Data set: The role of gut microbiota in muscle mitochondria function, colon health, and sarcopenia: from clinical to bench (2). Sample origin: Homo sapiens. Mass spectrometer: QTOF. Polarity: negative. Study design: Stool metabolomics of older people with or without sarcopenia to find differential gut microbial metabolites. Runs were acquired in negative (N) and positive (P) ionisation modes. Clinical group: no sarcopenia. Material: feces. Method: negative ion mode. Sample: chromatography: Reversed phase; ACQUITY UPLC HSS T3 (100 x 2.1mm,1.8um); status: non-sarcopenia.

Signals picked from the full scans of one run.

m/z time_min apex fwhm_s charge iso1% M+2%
289.032 0.74 8.2e2 2 - - -
334.849 0.74 8.0e2 2 - - -
608.748 0.74 7.8e2 2 - - -
370.832 0.74 7.5e2 2 - - -
506.764 0.74 6.6e2 2 - - -
744.681 0.74 6.2e2 2 - - -
292.921 0.74 6.0e2 2 - - -
300.048 0.74 5.5e2 2 - - -
982.987 0.74 5.2e2 2 - - -
642.697 0.74 4.8e2 2 - - -
246.918 0.75 1.0e3 2 - - -
237.061 0.75 9.2e2 2 - - -
245.043 0.75 8.4e2 2 - - -
323.145 0.76 1.1e3 3 - - -
170.902 0.76 8.8e2 2 - - -
319.934 0.76 5.9e2 2 - - -
388.779 0.76 4.0e2 2 - - -
276.938 0.76 3.5e2 4 - - -
154.061 0.76 8.9e2 5 - - -
292.839 0.76 8.4e2 2 - - -
293.136 0.76 6.8e2 3 - - -
178.073 0.76 6.1e2 3 - - -
211.071 0.77 1.2e3 4 - - -
159.966 0.77 1.2e3 1 - - -
266.004 0.77 1.1e3 4 - - -
168.028 0.77 1.1e3 3 - - -
243.075 0.77 1.1e3 2 - - -
298.932 0.77 9.7e2 2 - - -
227.102 0.77 6.3e2 4 - - -
332.877 0.77 5.7e2 5 - - -
272.065 0.77 4.6e2 3 - - -
186.017 0.78 9.2e2 2 - - -
217.003 0.78 9.2e2 3 - - -
526.832 0.78 8.2e2 2 - - -
510.859 0.78 7.7e2 2 - - -
396.908 0.78 5.8e2 2 - - -
143.992 0.78 4.5e2 2 - - -
430.853 0.78 4.2e2 2 - - -
379.956 0.78 3.7e2 3 - - -
516.951 0.79 1.2e3 2 - - -
223.020 0.79 1.0e3 2 - - -
614.926 0.79 1.0e3 2 - - -
354.943 0.79 6.3e2 2 - - -
534.922 0.79 6.0e2 2 - - -
299.003 0.79 4.5e2 2 - - -
212.033 0.80 1.1e3 2 - - -
196.059 0.80 9.3e2 3 - - -
269.054 0.80 4.1e2 2 - - -
223.138 0.81 8.9e2 3 - - -
198.075 0.81 8.3e2 4 - - -
149.101 0.81 6.3e2 2 - - -
287.125 0.81 4.5e2 3 - - -
71.015 0.81 1.2e3 6 - - -
184.061 0.81 9.2e2 1 - - -
335.145 0.81 9.1e2 1 - - -
303.119 0.81 8.2e2 5 - - -
185.093 0.81 8.0e2 3 - - -
261.107 0.81 5.5e2 5 - - -
83.014 0.81 5.0e2 6 - - -
149.046 0.81 4.5e2 5 - - -
244.166 0.81 4.0e2 2 - - -
197.092 0.81 3.6e2 2 - - -
122.025 0.82 1.0e3 2 - - -
163.061 0.82 9.4e2 3 - - -
201.088 0.82 8.9e2 2 - - -
187.072 0.82 8.7e2 4 - - -
215.104 0.82 7.3e2 3 - - -
203.104 0.82 7.0e2 3 - - -
189.088 0.82 5.6e2 6 - - -
183.077 0.82 5.4e2 2 - - -
305.135 0.82 5.1e2 8 - - -
275.124 0.82 5.0e2 5 - - -
318.129 0.82 5.0e2 2 - - -
155.035 0.82 4.2e2 3 - - -
318.060 0.83 9.7e2 2 - - -
193.072 0.83 9.3e2 3 - - -
108.046 0.83 9.1e2 3 - - -
586.197 0.83 7.2e2 2 - - -
205.071 0.83 6.7e2 3 - - -
193.034 0.83 6.6e2 2 - - -
112.041 0.83 6.1e2 3 - - -
253.087 0.83 5.7e2 2 - - -
288.119 0.83 4.7e2 2 - - -
341.108 0.83 4.2e2 7 - - -
354.073 0.83 3.5e2 3 - - -
316.113 0.83 2.7e2 2 - - -
323.097 0.84 1.2e3 4 - - -
244.047 0.84 1.2e3 2 - - -
260.078 0.84 1.2e3 3 - - -
259.021 0.84 1.2e3 3 - - -
88.989 0.84 1.2e3 3 - - -
251.077 0.84 1.1e3 3 - - -
93.046 0.84 1.1e3 2 - - -
94.030 0.84 1.1e3 3 - - -
230.067 0.84 1.0e3 3 - - -
229.012 0.84 9.5e2 3 - - -
249.062 0.84 9.5e2 3 - - -
113.025 0.84 9.4e2 7 - - -
305.087 0.84 8.9e2 3 - - -
244.083 0.84 8.7e2 4 - - -
